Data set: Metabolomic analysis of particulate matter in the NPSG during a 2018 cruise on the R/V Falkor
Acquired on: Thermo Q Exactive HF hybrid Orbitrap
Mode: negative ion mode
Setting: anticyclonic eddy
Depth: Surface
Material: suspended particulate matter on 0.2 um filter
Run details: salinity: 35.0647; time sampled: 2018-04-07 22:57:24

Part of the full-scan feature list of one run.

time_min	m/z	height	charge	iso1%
9.33	677.666	7.8e4	-	-
9.35	148.863	4.8e5	-	-
9.35	695.333	1.8e5	-	-
9.35	331.480	1.1e5	-	-
9.35	382.486	9.8e4	-	-
9.35	659.998	9.7e4	-	-
9.35	692.671	9.7e4	-	-
9.35	127.942	8.9e4	-	-
9.35	661.329	8.1e4	-	-
9.36	838.672	1.9e5	3	83
9.36	128.998	1.7e5	-	-
9.36	130.995	1.2e5	-	-
9.36	515.993	1.2e5	-	-
9.36	785.004	1.0e5	-	-
9.36	299.986	9.6e4	-	-
9.36	596.497	8.7e4	-	-
9.36	783.672	7.9e4	-	-
9.38	246.982	1.5e5	-	-
9.38	408.988	1.2e5	-	-
9.38	622.998	9.9e4	-	-
9.38	834.680	9.1e4	3	83
9.38	676.334	8.5e4	-	-
9.39	136.880	2.1e5	-	-
9.39	199.970	9.0e4	-	-
9.41	63.991	8.8e4	-	-
9.42	383.485	8.4e4	-	-
9.42	305.977	7.8e4	-	-
9.48	150.860	7.8e4	-	-
9.50	111.926	6.4e5	-	-
9.55	159.905	1.8e5	-	-
9.56	188.847	1.0e5	-	-
9.58	94.979	5.8e5	-	-
9.58	96.921	3.5e5	-	-
9.58	190.844	7.7e4	-	-
9.59	216.856	1.4e5	-	-
9.59	60.870	1.3e5	-	-
9.59	170.881	1.1e5	-	-
9.61	186.882	5.8e5	-	-
9.61	212.862	2.6e5	-	-
9.61	284.768	1.9e5	-	-
9.61	171.914	1.5e5	-	-
9.62	168.916	6.6e5	-	-
9.62	170.913	6.2e5	-	-
9.62	204.848	5.1e5	1	22
9.62	223.816	3.9e5	-	-
9.62	214.859	3.7e5	-	-
9.62	320.732	2.8e5	-	-
9.62	318.735	2.5e5	-	-
9.62	322.729	2.0e5	-	-
9.62	169.917	2.0e5	-	-
9.62	282.771	1.8e5	-	-
9.62	210.840	1.6e5	-	-
9.62	321.733	1.6e5	-	-
9.62	312.909	1.5e5	-	-
9.62	319.736	1.3e5	-	-
9.62	96.953	1.1e5	-	-
9.62	280.774	8.8e4	-	-
9.64	172.910	2.1e5	-	-
9.64	184.894	1.6e5	-	-
9.64	187.883	1.5e5	-	-
9.64	168.884	1.1e5	-	-
9.65	108.936	4.2e5	-	-
9.65	110.933	1.8e5	-	-
9.65	228.904	1.2e5	-	-
9.65	186.891	1.1e5	-	-
9.65	226.907	1.1e5	-	-
9.65	150.918	1.0e5	-	-
9.67	76.958	8.8e4	-	-
9.67	152.915	8.5e4	-	-
9.68	134.864	5.8e5	-	-
9.68	152.947	4.8e5	1	20
9.68	167.836	3.1e5	-	-
9.68	136.862	2.5e5	-	-
9.68	131.034	2.4e5	-	-
9.68	151.950	1.8e5	-	-
9.68	166.927	1.7e5	-	-
9.68	171.831	1.5e5	-	-
9.68	197.808	1.5e5	-	-
9.68	96.953	1.3e5	-	-
9.68	172.830	1.2e5	-	-
9.68	90.009	1.0e5	-	-
9.68	168.925	8.3e4	-	-
9.68	160.841	8.1e4	-	-
9.70	169.833	3.6e5	-	-
9.70	74.961	2.7e5	-	-
9.70	170.833	2.1e5	-	-
9.70	208.941	1.5e5	-	-
9.70	132.951	1.4e5	-	-
9.70	190.942	1.3e5	-	-
9.70	210.938	1.2e5	-	-
9.70	168.836	1.2e5	-	-
9.70	195.811	1.1e5	-	-
9.70	177.040	7.8e4	-	-
9.71	60.870	4.3e5	-	-
9.74	155.058	2.0e5	-	-
9.74	231.087	1.7e5	-	-
9.74	150.959	1.0e5	-	-
9.74	249.098	9.9e4	-	-
9.76	60.983	6.3e5	-	-
9.76	61.027	1.9e5	-	-
9.76	217.108	1.2e5	-	-
9.76	213.073	7.8e4	-	-
9.77	91.029	3.4e5	-	-
9.77	60.957	1.6e5	-	-
9.77	61.036	1.4e5	-	-
9.77	157.000	9.6e4	-	-
9.77	333.156	9.2e4	-	-
9.77	173.977	8.3e4	-	-
9.79	190.974	5.7e5	-	-
9.79	61.017	4.2e5	-	-
9.79	87.044	2.3e5	-	-
9.79	217.072	1.0e5	-	-
9.81	124.006	7.0e5	-	-
9.81	233.103	1.7e5	-	-
9.81	227.360	1.3e5	-	-
9.81	149.046	8.8e4	-	-
9.81	157.997	8.2e4	-	-
9.82	61.017	5.2e5	-	-
9.82	128.031	4.1e5	-	-
9.82	171.138	1.2e5	-	-
9.82	247.082	9.6e4	-	-
9.82	83.049	8.6e4	-	-
9.84	121.051	4.9e5	-	-
9.84	120.056	4.6e5	-	-
9.84	157.051	4.6e5	-	-
9.84	130.040	4.2e5	-	-
9.84	148.051	3.9e5	-	-
9.84	92.024	3.9e5	-	-
9.84	118.040	3.8e5	-	-
9.84	171.067	3.8e5	-	-
9.84	105.045	3.8e5	-	-
9.84	136.051	3.7e5	-	-
9.84	159.066	3.6e5	-	-
9.84	134.035	3.6e5	-	-
9.84	122.035	3.3e5	-	-
9.84	163.062	3.2e5	-	-
9.84	68.013	3.1e5	-	-
9.84	133.051	2.8e5	-	-
9.84	189.077	2.2e5	-	-
9.84	147.067	2.1e5	-	-
9.84	110.035	2.1e5	-	-
9.84	198.078	1.8e5	-	-
9.84	173.082	1.8e5	-	-
9.84	146.071	1.6e5	-	-
9.84	135.944	1.5e5	-	-
9.84	93.008	1.5e5	-	-
9.84	160.051	1.4e5	-	-
9.84	111.019	1.3e5	-	-
9.84	121.040	1.3e5	-	-
9.84	149.962	8.0e4	-	-
9.85	65.997	2.1e5	-	-
9.85	124.051	1.5e5	-	-
9.85	108.019	1.3e5	-	-
9.88	143.070	3.0e5	-	-
9.88	101.023	1.6e5	-	-
9.88	125.899	1.5e5	-	-
9.88	202.073	9.1e4	-	-
9.93	263.114	1.1e5	-	-
9.94	125.035	1.6e5	-	-
9.94	60.977	1.0e5	-	-
9.94	155.071	1.0e5	-	-
9.94	333.156	9.9e4	-	-
9.96	203.092	1.9e5	-	-
9.96	203.056	1.1e5	-	-
9.97	61.009	1.5e5	-	-
9.97	273.135	1.4e5	-	-
9.97	60.974	1.4e5	-	-
9.99	243.124	1.4e5	-	-
9.99	128.034	1.4e5	-	-
9.99	168.015	1.2e5	-	-
9.99	185.041	1.1e5	-	-
9.99	245.103	9.9e4	-	-
9.99	111.044	9.4e4	-	-
10.00	346.872	3.4e5	-	-
10.00	127.050	1.2e5	-	-
10.02	60.967	6.7e5	-	-
10.02	115.003	3.1e5	-	-
10.02	115.039	1.7e5	-	-
10.02	174.974	1.1e5	-	-
10.02	157.997	7.9e4	-	-
10.03	61.017	3.6e5	-	-
10.03	87.044	3.0e5	-	-
10.03	206.075	1.6e5	-	-
10.03	60.974	1.5e5	-	-
10.03	377.086	1.4e5	-	-
10.05	363.079	1.5e5	-	-
10.05	60.978	1.3e5	-	-
10.05	391.124	8.9e4	-	-
10.05	213.073	8.3e4	-	-
10.06	123.901	4.3e5	-	-
10.06	117.018	4.1e5	-	-
10.06	114.935	2.8e5	-	-
10.06	348.870	2.6e5	-	-
10.06	61.027	2.6e5	-	-
10.06	144.056	1.3e5	-	-
10.06	183.067	7.9e4	-	-
10.08	235.119	8.4e4	-	-
10.09	352.146	3.4e5	-	-
10.09	389.127	2.5e5	-	-
10.09	375.119	2.3e5	-	-
10.09	187.061	2.2e5	-	-
10.09	201.077	1.9e5	-	-
10.09	185.082	1.5e5	-	-
10.09	217.108	1.4e5	-	-
10.09	375.131	1.2e5	-	-
10.09	113.060	1.1e5	-	-
10.11	146.071	1.1e5	-	-
10.12	219.087	2.3e5	-	-
10.14	68.013	6.7e5	-	-
10.14	65.013	5.4e5	-	-
10.14	148.051	5.0e5	-	-
10.14	82.029	4.7e5	-	-
10.14	136.051	4.3e5	-	-
10.14	134.035	4.3e5	-	-
10.14	171.067	4.2e5	-	-
10.14	157.051	4.2e5	-	-
10.14	66.009	4.1e5	-	-
10.14	82.040	3.8e5	-	-
10.14	65.997	3.7e5	-	-
10.14	81.045	3.5e5	-	-
10.14	122.035	3.5e5	-	-
10.14	123.055	3.5e5	-	-
10.14	107.024	3.3e5	-	-
10.14	175.061	3.1e5	-	-
10.14	124.051	2.9e5	-	-
10.14	95.024	2.7e5	-	-
10.14	177.077	2.7e5	-	-
10.14	111.055	2.7e5	-	-
10.14	162.066	2.5e5	-	-
10.14	133.051	2.4e5	-	-
10.14	186.078	2.3e5	-	-
10.14	121.040	2.3e5	-	-
10.14	110.035	2.2e5	-	-
10.14	215.092	2.1e5	-	-
10.14	93.008	2.0e5	-	-
10.14	138.066	2.0e5	-	-
10.14	202.073	1.8e5	-	-
10.14	198.078	1.8e5	-	-
10.14	111.019	1.8e5	-	-
10.14	108.019	1.7e5	-	-
10.14	96.911	1.7e5	-	-
10.14	99.019	1.7e5	-	-
10.14	71.013	1.5e5	-	-
10.14	97.040	1.5e5	-	-
10.14	149.046	1.5e5	-	-
10.14	160.051	1.3e5	-	-
10.14	137.035	1.2e5	-	-
10.14	172.062	1.2e5	-	-
10.14	96.056	1.0e5	-	-
10.15	61.008	1.2e5	-	-
10.15	153.019	9.8e4	-	-
10.17	95.979	2.9e5	-	-
10.17	74.024	1.3e5	-	-
10.17	157.997	1.2e5	-	-
10.18	125.899	1.6e5	-	-
10.18	157.015	1.1e5	-	-
10.20	277.130	2.1e5	-	-
10.20	143.107	2.0e5	-	-
10.20	149.994	1.4e5	-	-
10.21	165.019	5.1e5	-	-
10.21	115.075	4.4e5	-	-
10.21	173.977	1.1e5	-	-
10.23	249.098	8.2e4	-	-
10.24	60.982	6.2e5	-	-
10.24	96.976	2.3e5	-	-
10.24	174.940	1.2e5	-	-
10.24	103.039	9.7e4	-	-
10.26	97.065	1.5e5	-	-
10.27	60.870	5.9e5	-	-
10.27	121.028	3.1e5	-	-
10.27	259.119	1.9e5	-	-
10.27	187.097	1.3e5	-	-
10.30	61.010	1.6e5	-	-
10.32	60.967	6.9e5	-	-
10.32	134.864	6.0e5	-	-
10.32	172.976	4.1e5	-	-
10.32	156.942	4.0e5	-	-
10.32	142.962	3.4e5	-	-
10.32	61.017	2.7e5	-	-
10.32	238.949	2.2e5	-	-
10.32	198.956	2.0e5	-	-
10.32	144.974	1.7e5	-	-
10.32	141.965	1.7e5	-	-
10.32	154.947	1.2e5	-	-
10.32	60.976	1.2e5	-	-
10.32	201.113	8.7e4	-	-
10.33	61.017	5.3e5	-	-
10.33	129.055	2.9e5	-	-
10.33	83.049	1.2e5	-	-
10.35	129.018	5.3e5	-	-
10.35	61.002	4.9e5	-	-
10.35	127.039	2.1e5	-	-
10.35	171.102	8.7e4	-	-
10.36	76.969	6.7e5	-	-
10.36	60.957	2.3e5	-	-
10.36	61.010	1.2e5	-	-
10.38	82.029	4.2e5	-	-
10.38	65.997	2.6e5	-	-
10.38	96.911	2.0e5	-	-
10.38	94.913	1.7e5	-	-
10.38	162.066	1.6e5	-	-
10.38	114.019	1.1e5	-	-
10.38	136.076	1.1e5	-	-
10.38	144.056	1.1e5	-	-
10.38	104.034	1.0e5	-	-
10.40	107.024	1.4e5	-	-
10.40	217.072	1.0e5	-	-
10.41	168.004	1.1e5	-	-
10.43	174.889	1.1e5	-	-
10.43	198.078	9.8e4	-	-
10.44	101.060	2.2e5	-	-
10.44	172.957	1.8e5	-	-
10.46	135.982	1.8e5	-	-
10.46	74.024	1.8e5	-	-
10.46	166.054	1.7e5	-	-
10.46	125.899	1.7e5	-	-
10.46	230.967	8.3e4	-	-
10.47	155.999	4.0e5	-	-
10.47	173.008	9.8e4	-	-
10.49	150.959	1.1e5	-	-
10.50	61.027	2.7e5	-	-
10.53	60.975	2.0e5	-	-
10.55	157.000	9.5e4	-	-
10.56	60.967	2.5e5	-	-
10.56	177.077	1.1e5	-	-
10.56	174.974	1.1e5	-	-
10.58	149.962	1.0e5	-	-
10.59	238.949	1.4e5	-	-
10.59	113.060	9.3e4	-	-
10.61	60.974	1.6e5	-	-
10.61	61.009	1.3e5	-	-
10.61	152.970	1.0e5	-	-
10.62	134.960	3.2e5	-	-
10.62	333.156	8.3e4	-	-
10.64	114.019	1.1e5	-	-
10.67	171.102	9.4e4	-	-
10.68	60.870	5.2e5	-	-
10.68	105.045	4.3e5	-	-
10.68	118.040	3.6e5	-	-
10.68	121.051	3.5e5	-	-
10.68	157.051	3.3e5	-	-
10.68	186.078	2.6e5	-	-
10.68	144.056	1.9e5	-	-
10.68	162.067	1.8e5	-	-
10.68	93.008	1.6e5	-	-
10.68	173.008	1.2e5	-	-
10.68	61.010	1.1e5	-	-
10.68	146.071	1.1e5	-	-
10.68	144.974	9.2e4	-	-
10.68	245.103	8.6e4	-	-
10.70	85.028	2.6e5	-	-
10.70	157.015	1.1e5	-	-
10.73	83.049	9.7e4	-	-
10.73	131.082	8.6e4	-	-
10.74	61.998	1.4e5	-	-
10.74	221.066	1.3e5	-	-
10.77	121.040	1.2e5	-	-
10.77	97.040	1.1e5	-	-
10.77	155.071	1.0e5	-	-
10.77	157.000	9.1e4	-	-
10.79	60.870	5.0e5	-	-
10.79	61.036	1.7e5	-	-
10.79	168.004	1.1e5	-	-
10.79	150.959	9.7e4	-	-
10.79	174.974	9.5e4	-	-
10.79	284.268	8.8e4	-	-
10.80	60.967	6.5e5	-	-
10.80	173.045	5.1e5	-	-
10.80	61.017	4.5e5	-	-
10.80	149.962	9.0e4	-	-
10.82	227.357	1.9e5	-	-
10.82	289.130	1.7e5	-	-
10.82	114.019	1.1e5	-	-
10.82	100.039	8.5e4	-	-
10.83	105.045	4.7e5	-	-
10.83	133.051	3.1e5	-	-
10.83	65.013	2.6e5	-	-
10.83	94.913	1.8e5	-	-
10.83	160.051	1.7e5	-	-
10.83	190.073	1.2e5	-	-
10.85	82.029	3.6e5	-	-
10.85	65.997	2.3e5	-	-
10.85	187.097	1.0e5	-	-
10.86	203.056	9.3e4	-	-
10.88	134.960	2.9e5	-	-
10.89	191.056	5.0e5	-	-
10.89	93.033	2.7e5	-	-
10.89	186.025	2.6e5	-	-
10.89	102.055	2.1e5	-	-
10.89	128.034	2.0e5	-	-
10.89	213.149	1.4e5	-	-
10.89	157.015	1.1e5	-	-
10.91	161.045	6.5e5	-	-
10.91	157.123	2.5e5	-	-
10.91	135.970	2.4e5	-	-
10.92	60.870	4.3e5	-	-
10.92	317.055	2.1e5	-	-
10.92	174.940	1.2e5	-	-
10.92	213.073	8.9e4	-	-
10.94	375.119	1.9e5	-	-
